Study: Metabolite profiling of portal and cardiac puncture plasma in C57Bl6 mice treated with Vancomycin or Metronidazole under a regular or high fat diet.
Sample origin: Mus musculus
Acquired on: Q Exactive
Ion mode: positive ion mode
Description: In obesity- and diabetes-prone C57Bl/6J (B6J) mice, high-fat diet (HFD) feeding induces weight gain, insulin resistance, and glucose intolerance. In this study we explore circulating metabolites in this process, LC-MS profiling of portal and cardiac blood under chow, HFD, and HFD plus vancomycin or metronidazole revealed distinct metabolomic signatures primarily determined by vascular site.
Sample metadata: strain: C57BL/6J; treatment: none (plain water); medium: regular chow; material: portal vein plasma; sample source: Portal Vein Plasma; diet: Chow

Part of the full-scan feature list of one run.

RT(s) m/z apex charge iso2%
277 139.122 3.2e5 - -
277 536.889 2.7e5 - -
277 198.096 1.2e6 - -
277 137.045 3.9e5 - -
277 594.428 3.2e5 2 -
277 276.072 3.0e5 - -
277 228.267 2.6e5 1 -
277 210.096 2.3e5 - -
277 211.070 2.1e5 - -
277 271.144 1.9e5 1 -
278 304.297 1.7e6 1 3
278 127.038 4.1e5 1 -
278 256.174 4.6e5 1 -
278 262.178 4.4e5 1 -
278 536.387 4.3e5 1 -
278 102.127 3.9e5 - -
278 507.366 3.8e5 2 -
278 565.908 2.6e5 - -
278 236.163 2.0e5 - -
278 186.221 3.1e5 1 -
278 261.129 2.6e5 - -
279 131.069 3.3e5 - -
279 80.020 2.9e6 1 -
279 81.025 1.5e6 - -
279 496.269 2.6e6 1 3
279 130.158 2.6e6 1 -
280 139.053 5.4e5 - -
280 497.057 6.6e5 - -
281 500.301 2.7e6 - -
281 538.277 7.3e5 - -
281 226.036 5.9e5 - -
281 517.327 2.7e6 - -
281 482.291 1.7e6 - -
281 126.021 2.3e6 - -
281 448.048 1.1e6 - -
281 462.264 1.9e6 - -
281 501.304 9.1e5 - -
281 80.557 3.3e5 - -
282 594.309 2.3e6 - -
282 168.031 1.8e6 - -
282 558.287 9.7e5 - -
282 157.025 7.6e5 - -
282 639.919 8.2e5 - -
282 81.014 1.6e6 - -
282 639.929 1.0e6 - -
283 83.016 8.1e5 - -
283 256.174 4.2e5 - -
283 157.040 2.2e6 - -
284 159.038 2.2e6 - -
284 161.026 1.2e6 - -
285 507.366 5.9e5 - -
285 204.048 1.9e6 - -
285 322.141 1.2e6 - -
285 697.203 1.1e6 - -
285 218.047 5.1e5 - -
285 259.073 1.7e6 - -
285 101.003 1.7e6 - -
285 160.038 4.0e5 - -
286 195.122 1.9e6 - -
286 240.179 5.7e5 - -
286 151.096 4.7e5 - -
286 159.977 1.0e6 - -
287 160.033 2.0e6 - -
287 533.322 1.4e6 - -
287 498.285 1.2e6 - -
287 480.275 3.2e6 1 -
288 83.016 8.4e5 - -
288 79.046 4.6e5 - -
288 159.979 1.1e6 - -
288 408.269 5.3e5 - -
289 79.031 2.7e6 - -
289 239.147 2.4e6 - -
289 616.170 1.1e6 - -
289 430.298 9.1e5 - -
289 151.061 5.4e5 - -
289 81.014 1.6e6 - -
289 159.980 1.0e6 - -
289 79.032 1.9e6 - -
289 372.256 5.3e5 - -
290 137.045 1.0e6 - -
290 204.055 1.1e6 - -
290 391.098 8.2e5 - -
292 533.237 4.0e5 - -
292 158.041 3.7e5 - -
293 171.148 3.3e5 - -
293 138.048 6.7e5 - -
293 387.065 1.3e6 - -
294 694.185 2.7e5 - -
294 83.016 2.6e5 - -
294 162.075 8.2e5 - -
294 386.143 5.4e5 - -
295 609.431 4.7e5 - -
295 408.264 2.7e5 - -
295 199.099 1.6e6 - -
295 639.912 4.2e5 - -
295 638.453 2.4e5 - -
296 536.321 4.7e5 - -
296 159.977 4.4e5 - -
296 181.089 8.2e5 - -
296 256.174 2.2e5 - -
297 163.059 1.9e6 - -
297 539.281 7.5e5 - -
297 580.412 5.9e5 - -
298 271.090 8.5e5 - -
298 482.269 2.9e5 - -
298 81.025 2.5e6 - -
298 538.278 1.8e6 - -
298 269.086 5.4e5 - -
298 159.978 3.2e5 - -
298 109.028 5.0e5 - -
298 609.933 3.0e5 - -
299 136.039 1.0e6 - -
299 127.038 1.7e6 - -
299 137.026 5.1e5 - -
299 360.147 4.8e5 - -
299 219.025 3.8e5 - -
299 146.052 3.2e5 - -
299 200.101 3.1e5 - -
299 366.099 2.9e5 - -
299 85.028 2.5e6 - -
299 154.049 2.3e6 - -
299 97.028 1.5e6 - -
299 651.530 5.7e5 - -
299 383.113 3.8e5 - -
299 365.102 2.9e5 - -
299 83.016 2.1e5 - -
300 244.077 8.4e5 - -
300 344.080 3.9e5 - -
300 259.102 3.7e5 - -
300 135.101 3.0e5 - -
300 177.065 2.6e5 - -
300 616.171 5.4e5 - -
300 623.498 3.8e5 - -
300 155.069 2.1e5 - -
301 625.514 1.2e6 1 -
301 79.039 3.6e5 - -
301 204.086 3.1e5 - -
301 144.065 3.4e5 - -
301 118.064 3.1e5 - -
301 227.149 5.9e5 - -
301 580.914 3.9e5 - -
301 99.043 3.4e5 - -
302 144.981 7.1e5 - -
302 538.278 6.0e5 1 -
302 244.153 4.1e5 - -
302 617.174 2.6e5 - -
302 597.483 2.0e5 - -
302 599.499 3.0e6 1 -
302 499.289 4.8e5 - -
302 630.545 3.4e5 - -
302 532.366 3.2e5 - -
303 117.054 1.4e6 - -
303 551.392 8.1e5 - -
303 71.049 5.5e5 - -
303 342.137 2.8e5 - -
303 383.113 2.7e5 - -
303 690.489 2.1e5 - -
303 275.991 2.0e5 - -
303 159.978 1.9e5 - -
304 660.466 6.8e5 - -
304 689.485 4.0e5 2 -
304 74.096 1.4e6 - -
304 551.894 6.1e5 - -
304 466.172 2.5e5 - -
304 181.052 3.0e6 1 4
304 603.531 2.2e6 1 11
304 601.515 1.1e6 1 -
304 660.967 6.7e5 - -
304 152.056 4.3e5 - -
304 661.468 2.2e5 - -
305 226.109 1.3e6 1 -
305 262.163 3.1e5 - -
305 522.371 1.0e6 2 -
305 474.324 6.5e5 - -
306 575.499 2.5e6 - -
306 631.445 1.3e6 - -
306 172.096 9.8e5 - -
306 136.061 5.6e5 - -
306 152.056 5.5e5 - -
306 577.514 3.5e5 1 -
306 145.169 2.9e5 - -
306 741.020 2.8e5 - -
306 611.244 2.5e5 - -
306 202.052 2.3e5 - -
306 269.099 2.1e5 - -
306 493.350 6.5e5 2 -
306 190.106 5.4e5 1 -
306 301.137 2.9e5 - -
307 576.503 9.1e5 - -
307 603.428 4.2e5 - -
307 740.519 3.3e5 1 -
307 631.946 7.9e5 2 -
307 653.959 2.1e5 - -
307 641.255 2.1e5 1 -
307 74.096 1.8e6 1 -
308 602.425 1.4e6 2 -
308 573.906 9.5e5 1 -
308 416.282 7.0e5 1 -
308 284.205 4.0e5 - -
308 263.072 7.2e5 1 -
308 391.099 6.2e5 - -
308 219.025 3.0e5 - -
309 307.024 3.6e5 - -
309 712.502 3.0e5 - -
309 246.095 2.3e5 - -
309 239.147 1.3e6 - -
309 283.173 9.2e5 - -
309 464.329 4.1e5 2 -
309 79.015 3.2e5 - -
309 534.049 3.0e5 - -
309 226.127 2.8e5 - -
310 573.404 1.4e6 1 -
310 682.478 9.8e5 - -
310 711.499 6.5e5 2 -
310 79.010 2.4e5 - -
310 74.096 2.0e6 - -
310 300.199 1.9e6 1 -
310 256.174 5.8e5 - -
310 166.071 4.1e5 - -
310 240.179 4.0e5 - -
310 85.039 2.3e5 - -
310 305.155 2.0e5 - -
310 298.112 1.2e6 1 -
310 358.241 4.9e5 - -
310 328.230 3.9e5 - -
311 195.122 1.5e6 - -
311 682.979 7.7e5 1 -
311 159.030 3.7e5 - -
311 683.481 2.9e5 2 -
311 634.432 2.1e5 - -
311 143.153 3.4e5 - -
312 235.091 4.3e5 - -
312 320.094 3.7e5 - -
312 514.702 3.1e5 - -
312 544.384 1.1e6 2 -
312 103.050 5.4e5 - -
312 762.531 2.9e5 - -
313 653.458 1.3e6 2 -
313 533.715 2.8e5 - -
313 514.369 3.5e5 - -
313 435.308 3.3e5 2 -
314 74.096 2.2e6 - -
314 280.148 1.3e6 1 -
314 273.046 1.1e6 1 7
314 83.060 1.0e6 - -
314 264.132 3.1e5 - -
314 625.440 4.4e5 1 -
314 763.033 2.3e5 - -
315 495.355 3.1e5 - -
315 114.091 3.1e5 - -
315 734.515 2.6e5 - -
315 567.736 2.3e5 - -
315 733.512 4.9e5 2 -
315 515.865 4.0e5 2 -
315 624.437 1.4e6 2 -
315 238.092 5.0e5 - -
316 80.020 1.6e6 - -
316 260.073 1.0e6 1 -
316 130.158 1.0e6 - -
316 178.089 3.8e5 - -
316 159.030 2.9e5 - -
316 576.391 2.9e5 - -
316 137.045 2.7e5 - -
316 115.122 2.1e5 - -
316 167.073 2.7e5 - -
316 515.363 6.3e5 - -
317 495.020 3.4e5 1 -
317 595.417 1.3e6 2 -
317 704.993 7.2e5 - -
317 74.096 2.2e6 - -
317 611.245 2.1e5 1 -
318 548.390 2.9e5 3 -
318 81.025 4.0e5 - -
319 704.491 8.1e5 1 -
319 257.111 2.4e5 - -
319 529.712 2.3e5 - -
319 74.096 2.1e6 - -
319 550.626 5.7e5 1 -
319 171.148 4.7e5 - -
319 216.084 7.2e5 - -
319 566.898 5.2e5 - -
319 529.043 5.1e5 - -
319 486.844 2.3e5 - -
320 675.470 1.1e6 2 -
320 277.087 7.5e5 1 -
320 518.351 4.3e5 1 -
320 158.026 1.2e6 - -
320 529.378 3.7e5 - -
320 784.545 2.7e5 2 -
320 80.020 1.3e6 - -
320 486.342 4.0e5 - -
320 223.987 2.6e5 - -
320 233.062 7.1e5 1 -
320 240.158 3.0e5 - -
321 566.396 9.3e5 - -
321 173.077 2.1e5 - -
321 646.952 8.8e5 - -
321 676.473 4.1e5 - -
322 756.026 3.0e5 2 -
322 509.696 5.9e5 3 -
322 222.078 3.9e5 - -
322 81.025 3.5e5 - -
322 582.746 2.0e5 - -
323 646.450 1.1e6 1 -
323 190.049 5.7e5 1 -
323 141.000 4.2e5 1 -
323 567.399 2.4e5 - -
323 211.043 2.0e5 - -
323 563.065 3.4e5 3 -
323 755.524 3.6e5 - -
324 220.062 9.9e5 1 -
324 244.060 8.3e5 1 6
324 74.096 2.2e6 - -
324 726.504 6.3e5 - -
324 457.321 3.5e5 1 -
325 340.100 8.9e5 1 -
325 130.049 4.4e5 - -
325 267.135 3.9e5 - -
325 460.309 4.7e5 - -
325 296.043 2.5e5 - -
325 544.053 4.9e5 - -
325 490.349 3.9e5 3 -
325 362.082 3.6e5 - -
326 537.377 5.2e5 2 -
326 219.009 4.6e5 - -
326 196.153 3.2e5 - -
326 223.964 2.5e5 - -
326 144.008 2.0e5 - -
326 617.429 9.7e5 - -
326 727.006 4.6e5 2 -
326 120.011 3.9e5 - -
326 183.112 4.6e5 - -
326 543.718 4.5e5 - -
326 466.313 2.0e5 - -
327 618.433 2.9e5 - -
327 544.387 2.0e5 - -
327 244.077 2.1e6 - -
327 181.052 5.1e5 1 -
327 312.128 3.5e5 1 -
327 698.486 3.3e5 - -
327 141.003 2.4e5 - -
327 226.109 2.1e5 - -
328 708.142 9.0e5 1 15
328 155.053 3.4e5 - -
328 81.025 2.8e5 - -
328 617.931 6.5e5 - -
328 248.062 3.4e5 - -
328 611.245 2.0e5 1 -
328 697.483 8.3e5 2 -
328 222.096 7.0e5 - -
328 112.050 2.9e5 - -
328 451.154 2.2e5 - -
329 226.081 1.6e6 1 -
329 204.086 9.9e5 1 -
329 428.301 2.8e5 - -
329 778.039 2.7e5 1 -
329 774.536 1.6e6 1 -
329 588.410 6.3e5 - -
329 402.267 3.2e5 1 -
329 525.040 2.8e5 - -
329 151.096 7.5e5 - -
329 668.965 6.3e5 2 -
329 81.025 2.5e5 - -
330 508.356 3.7e5 - -
330 772.520 2.3e5 1 -
330 524.371 5.7e5 1 -
330 125.070 5.6e5 - -
330 620.416 2.6e5 1 -
330 668.463 7.7e5 - -
330 588.911 4.4e5 2 -
330 762.536 2.4e5 1 -
331 752.552 1.5e6 1 -
331 524.706 5.0e5 - -
331 140.106 2.3e5 - -
331 577.740 2.8e5 3 -
331 344.225 1.7e6 1 -
332 788.515 3.1e5 - -
332 159.112 2.7e5 - -
332 790.531 2.8e6 1 -
332 505.693 2.1e5 - -
332 205.067 1.8e6 1 -
332 505.024 6.3e5 - -
332 327.199 2.4e5 1 -
332 549.413 2.0e5 2 -
333 360.336 1.0e6 1 -
333 749.018 3.7e5 1 -
333 724.521 1.4e6 1 -
333 722.506 3.4e5 1 -
333 387.355 2.0e5 - -
333 559.388 4.2e5 - -
333 136.061 4.2e5 - -
333 778.567 2.5e6 1 -
333 782.598 4.6e5 1 -
333 558.393 3.9e5 3 -
333 362.333 2.9e5 1 -
334 385.086 2.4e6 1 10
334 505.358 5.8e5 - -
334 639.944 5.2e5 1 -
334 388.391 3.7e5 - -
334 267.153 3.6e5 - -
